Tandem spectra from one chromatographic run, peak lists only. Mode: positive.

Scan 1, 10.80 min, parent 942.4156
132.9183 = 6 | 173.0922 = 79 | 232.1170 = 6 | 239.1019 = 8 | 244.1286 = 7 | 260.1128 = 6 | 262.1397 = 100 | 263.1426 = 8 | 278.1238 = 10 | 302.1346 = 92 | 303.1576 = 12 | 331.1491 = 10 | 349.1608 = 44 | 373.1718 = 35 | 391.1824 = 67 | 392.1879 = 10 | 462.2198 = 9 | 542.9901 = 7 | 632.2716 = 8 | 721.3239 = 13 | 739.3364 = 45 | 740.3303 = 26.

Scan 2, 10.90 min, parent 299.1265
57.0706 = 8 | 89.0602 = 3 | 130.9385 = 50 | 132.9342 = 4 | 153.0134 = 9 | 187.0011 = 100 | 188.0037 = 7 | 188.9967 = 12 | 243.0628 = 4.

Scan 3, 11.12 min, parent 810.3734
60.0456 = 5 | 105.1428 = 5 | 173.0923 = 100 | 188.0916 = 7 | 203.2487 = 5 | 260.1120 = 6 | 278.1234 = 12 | 302.1349 = 87 | 303.1564 = 11 | 331.1501 = 27 | 333.1774 = 38 | 349.1604 = 32 | 373.1728 = 42 | 444.2089 = 7 | 462.2179 = 25 | 570.0319 = 7 | 722.3253 = 8.

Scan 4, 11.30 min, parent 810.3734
188.0929 = 7 | 199.1090 = 7 | 244.1275 = 6 | 262.1398 = 10 | 272.2086 = 5 | 278.1222 = 6 | 331.1506 = 21 | 333.1772 = 100 | 334.1805 = 9 | 349.1614 = 9 | 355.1643 = 6 | 373.1712 = 61 | 374.1752 = 8 | 395.8881 = 6 | 444.2108 = 7 | 462.2186 = 30 | 463.2232 = 7 | 629.7885 = 5 | 722.3278 = 5 | 810.3726 = 18.

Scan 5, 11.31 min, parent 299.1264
57.0706 = 7 | 89.0605 = 2 | 130.9387 = 52 | 132.9344 = 4 | 153.0136 = 9 | 187.0012 = 100 | 188.0042 = 10 | 188.9964 = 15 | 243.0648 = 2.

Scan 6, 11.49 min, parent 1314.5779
173.0919 = 20 | 262.1400 = 13 | 302.1350 = 20 | 373.1721 = 23 | 391.1815 = 15 | 634.3038 = 30 | 635.3088 = 13 | 674.2983 = 25 | 721.3240 = 12 | 739.3359 = 30 | 745.3356 = 11 | 763.3474 = 32 | 764.3505 = 14 | 834.3813 = 9 | 1004.4373 = 12 | 1022.4511 = 22 | 1023.4537 = 13 | 1093.4897 = 24 | 1094.4943 = 13 | 1111.5002 = 100 | 1112.5023 = 84 | 1113.5032 = 19.

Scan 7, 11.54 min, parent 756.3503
76.0762 = 11 | 138.0547 = 6 | 142.0857 = 3 | 168.0648 = 3 | 186.0759 = 6 | 187.1077 = 15 | 204.0867 = 6 | 205.1182 = 100 | 206.1215 = 14 | 232.1176 = 4 | 258.1449 = 13 | 259.1489 = 3 | 260.1127 = 14 | 276.1552 = 34 | 278.1234 = 6 | 303.1541 = 18 | 331.1491 = 21 | 349.1604 = 37 | 350.1635 = 4 | 535.2589 = 18 | 536.2625 = 12 | 553.2705 = 5.

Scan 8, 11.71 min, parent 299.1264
57.0707 = 7 | 130.9387 = 42 | 132.9340 = 2 | 153.0135 = 8 | 187.0012 = 100 | 188.0033 = 7 | 188.9967 = 12 | 243.0639 = 2.

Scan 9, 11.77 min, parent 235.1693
57.0707 = 3 | 136.9308 = 3 | 154.9415 = 7 | 172.9523 = 10 | 177.9583 = 4 | 179.1067 = 5 | 183.9123 = 1 | 190.1588 = 1 | 190.9633 = 2 | 193.9297 = 4 | 195.9685 = 8 | 211.9398 = 3 | 213.9225 = 11 | 213.9785 = 1 | 217.1952 = 1 | 228.2380 = 1 | 231.9329 = 1 | 235.1693 = 100.

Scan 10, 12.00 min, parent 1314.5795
173.0921 = 18 | 262.1395 = 13 | 302.1347 = 19 | 373.1720 = 24 | 391.1822 = 13 | 634.3043 = 42 | 635.3087 = 15 | 674.2996 = 33 | 675.3013 = 13 | 721.3250 = 15 | 739.3364 = 27 | 740.3397 = 13 | 745.3355 = 13 | 763.3472 = 32 | 764.3499 = 15 | 1022.4511 = 23 | 1023.4570 = 17 | 1093.4918 = 26 | 1094.4937 = 18 | 1111.5002 = 100 | 1112.5032 = 74 | 1113.5068 = 22.

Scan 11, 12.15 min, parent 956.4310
173.0923 = 58 | 174.0962 = 10 | 227.9736 = 8 | 239.1011 = 10 | 239.1245 = 6 | 260.1143 = 7 | 276.1554 = 100 | 277.1582 = 7 | 301.1592 = 7 | 302.1353 = 80 | 331.1512 = 23 | 349.1608 = 38 | 373.1695 = 25 | 405.2007 = 57 | 406.2010 = 9 | 476.2358 = 9 | 625.1314 = 6 | 696.0529 = 6 | 698.7811 = 6 | 735.3398 = 13 | 753.3521 = 42 | 754.3464 = 27.

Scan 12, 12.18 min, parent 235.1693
57.0706 = 3 | 82.0344 = 1 | 136.9308 = 4 | 154.9416 = 8 | 172.0761 = 1 | 172.9523 = 12 | 177.9573 = 4 | 179.1064 = 6 | 180.1094 = 1 | 190.1598 = 1 | 190.9622 = 3 | 193.9307 = 5 | 195.9685 = 9 | 201.9230 = 1 | 211.9413 = 3 | 213.9227 = 11 | 213.9792 = 1 | 217.1949 = 2 | 218.0815 = 1 | 235.1692 = 100.

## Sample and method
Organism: Clostridium difficile
Instrument: UHPLC dionex 3000- qExactive Focus
Sample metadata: medium: sporulation medium; genotype: csfV ΔpgdA ΔpgdB triple mutant; strain: 630Δerm; material: peptidoglycan muropeptides from vegetative cells; time: 6 h exponential growth
Dataset: 2020 LCMS CdifficilePGs deacetylation
